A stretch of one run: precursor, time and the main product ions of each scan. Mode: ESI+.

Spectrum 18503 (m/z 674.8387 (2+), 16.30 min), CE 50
143.081 23
145.705 14
155.082 14
171.076 14
197.103 23
228.422 27
241.063 11
241.367 14
270.162 13
610.817 32
652.330 16
674.843 100
705.071 13
918.466 15

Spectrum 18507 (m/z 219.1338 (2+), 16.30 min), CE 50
56.049 13
60.044 38
72.081 23
74.060 84
81.956 10
83.447 11
84.081 12
86.096 35
112.858 9
182.534 8
190.401 9
228.418 100
236.492 9

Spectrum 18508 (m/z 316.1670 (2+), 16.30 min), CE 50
70.065 52
79.710 10
115.087 13
116.070 18
117.299 10
158.092 13
228.394 18
228.425 100
329.157 15

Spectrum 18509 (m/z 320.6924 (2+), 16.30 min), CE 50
67.541 8
72.964 8
83.060 11
84.081 100
86.097 10
94.428 9
110.071 90
129.103 35
167.777 8
169.320 8
178.134 13
211.250 10
223.156 12
228.412 40
396.035 10

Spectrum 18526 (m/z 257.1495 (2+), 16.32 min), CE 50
70.065 17
79.006 5
84.081 20
90.100 5
97.563 5
98.060 21
98.096 100
112.380 5
177.450 6
223.144 11
228.433 11

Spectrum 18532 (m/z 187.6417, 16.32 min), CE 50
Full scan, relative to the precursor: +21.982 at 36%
48.910 20
70.065 59
72.081 40
84.081 100

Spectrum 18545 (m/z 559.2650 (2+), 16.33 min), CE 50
129.102 28
130.086 18
160.381 16
228.427 100
245.818 16

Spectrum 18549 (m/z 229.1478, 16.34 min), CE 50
70.065 100
84.081 8

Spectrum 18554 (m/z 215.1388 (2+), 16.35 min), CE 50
70.065 100
215.139 5
228.402 5
228.434 3

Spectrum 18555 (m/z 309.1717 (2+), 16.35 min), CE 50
70.065 34
78.986 8
84.081 96
102.055 12
129.102 65
129.865 8
175.120 13
207.518 8
228.418 100
290.227 9
357.046 8
432.223 24

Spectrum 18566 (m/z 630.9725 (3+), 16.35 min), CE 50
228.418 100
269.152 14
380.456 16
418.513 16
420.637 14
667.838 18
871.219 18

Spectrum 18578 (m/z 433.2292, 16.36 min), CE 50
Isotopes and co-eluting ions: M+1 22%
84.081 100
85.084 38
251.168 33
414.692 43

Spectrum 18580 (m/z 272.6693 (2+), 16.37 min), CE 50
60.056 19
70.065 100
70.632 11
72.081 26
74.049 13
84.056 10
84.081 26
112.087 12
129.103 10
138.735 11
151.181 9
181.758 11
228.418 76
388.232 13
420.762 11

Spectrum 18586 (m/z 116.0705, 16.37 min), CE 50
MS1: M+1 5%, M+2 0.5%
70.065 100
116.071 20

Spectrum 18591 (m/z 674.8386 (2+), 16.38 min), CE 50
171.075 17
180.075 16
228.417 100
311.151 14
489.629 14
674.842 62
813.704 20
877.207 16
1258.666 16

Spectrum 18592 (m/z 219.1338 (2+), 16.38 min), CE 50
51.770 16
56.049 27
60.044 51
66.214 16
72.081 29
74.060 85
84.081 52
86.096 80
95.115 17
136.076 26
228.406 100
228.436 44

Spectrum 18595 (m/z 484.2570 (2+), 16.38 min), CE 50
131.998 22
191.691 25
228.406 100
228.436 40
484.261 42
952.538 25

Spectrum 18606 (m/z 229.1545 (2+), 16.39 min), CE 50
70.065 100
84.081 9
229.156 4

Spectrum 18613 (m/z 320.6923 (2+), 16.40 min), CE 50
68.906 15
84.081 90
110.071 100
129.102 36
154.871 16
162.683 14
228.403 73
228.434 55
419.234 16
489.904 16

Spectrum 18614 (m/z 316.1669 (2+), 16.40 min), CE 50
70.065 100
72.081 28
77.478 28
78.494 25
94.983 28
113.392 28
113.749 27
116.070 26
127.645 25
158.092 34
228.405 36
228.428 42

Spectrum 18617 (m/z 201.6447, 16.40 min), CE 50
70.065 65
70.884 41
72.081 100
84.081 80

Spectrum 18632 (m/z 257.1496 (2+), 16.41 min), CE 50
58.765 6
62.282 6
70.065 14
71.322 5
84.081 18
98.053 6
98.060 29
98.096 100
100.244 6
110.071 7
126.055 8
139.086 8
206.641 6
221.543 6
228.400 10
228.431 17
239.147 5
242.794 7
281.241 6

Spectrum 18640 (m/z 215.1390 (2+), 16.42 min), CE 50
70.065 100
215.139 4
228.423 12

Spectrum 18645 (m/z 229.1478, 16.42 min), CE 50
70.065 100
84.081 6

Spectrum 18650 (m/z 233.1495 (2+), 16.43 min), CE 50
54.131 12
55.404 11
74.060 65
86.097 34
195.724 11
228.427 100
348.921 13

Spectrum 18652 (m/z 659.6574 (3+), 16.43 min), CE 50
228.428 100
237.900 14
273.076 19
414.535 20
911.432 20
1402.156 15
1479.862 16
1592.429 23

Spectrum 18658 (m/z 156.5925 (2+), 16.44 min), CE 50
51.441 3
54.034 3
60.056 11
67.054 4
70.065 36
71.049 3
72.081 5
82.053 12
83.060 24
93.045 11
110.071 100
110.097 3
111.075 6
112.086 3
116.070 10
130.098 4
175.119 10
228.424 21

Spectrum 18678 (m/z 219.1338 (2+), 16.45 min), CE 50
56.050 24
58.037 15
60.044 81
68.235 15
71.069 17
72.081 42
74.060 100
77.832 17
79.131 15
84.081 18
86.097 58
139.175 14
143.239 15
164.571 19
172.169 14
172.302 15
228.409 54

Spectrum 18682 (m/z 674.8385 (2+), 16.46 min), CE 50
187.240 16
194.016 19
228.425 100
366.924 16
558.064 15
935.809 17

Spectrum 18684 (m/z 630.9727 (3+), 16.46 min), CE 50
186.212 20
228.397 29
228.428 100
269.020 20
311.132 21
407.946 24
680.198 23
1686.000 26

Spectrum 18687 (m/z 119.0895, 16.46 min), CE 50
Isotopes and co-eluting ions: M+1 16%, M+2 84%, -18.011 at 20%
61.942 54
64.013 55
73.084 100
86.904 60

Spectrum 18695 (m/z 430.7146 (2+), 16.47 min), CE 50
94.523 14
115.267 11
130.086 18
135.248 13
167.544 13
228.418 100
293.755 11
318.098 11

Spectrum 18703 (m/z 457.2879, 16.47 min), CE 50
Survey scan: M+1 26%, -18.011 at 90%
70.065 100
84.081 87
108.866 74
141.129 85
288.254 83

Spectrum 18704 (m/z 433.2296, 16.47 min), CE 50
55.346 36
78.076 44
82.467 38
110.036 38
228.381 45
228.428 100
228.452 52

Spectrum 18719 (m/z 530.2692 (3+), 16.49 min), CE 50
150.834 30
164.562 28
221.178 23
228.403 100
228.435 75
342.050 27
435.565 25
452.348 29
591.251 24

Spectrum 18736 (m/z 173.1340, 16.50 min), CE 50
56.049 24
70.065 100
84.081 83
147.965 21

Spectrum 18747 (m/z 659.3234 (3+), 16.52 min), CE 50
228.395 28
228.426 100
528.574 17
584.258 18
911.462 44
1352.599 21
1680.513 19

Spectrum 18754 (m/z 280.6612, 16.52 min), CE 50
52.164 13
56.453 13
70.065 25
74.170 13
84.081 65
102.055 13
113.582 12
117.750 14
209.691 12
228.395 25
228.426 100

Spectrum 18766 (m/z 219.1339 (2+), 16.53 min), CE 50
60.044 61
72.081 52
74.060 95
84.081 63
86.096 100
97.164 15
130.595 15
132.102 19
141.290 16
156.841 17
191.090 18
207.876 20
228.420 65

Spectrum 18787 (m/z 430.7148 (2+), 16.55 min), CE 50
171.438 27
228.403 85
228.434 100

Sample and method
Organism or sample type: Escherichia coli
Instrument: Thermo Orbitrap Exploris 240
Strain: clinical isolate
Material: culture supernatant
Time: 4 h
Dose: 4x MIC
Data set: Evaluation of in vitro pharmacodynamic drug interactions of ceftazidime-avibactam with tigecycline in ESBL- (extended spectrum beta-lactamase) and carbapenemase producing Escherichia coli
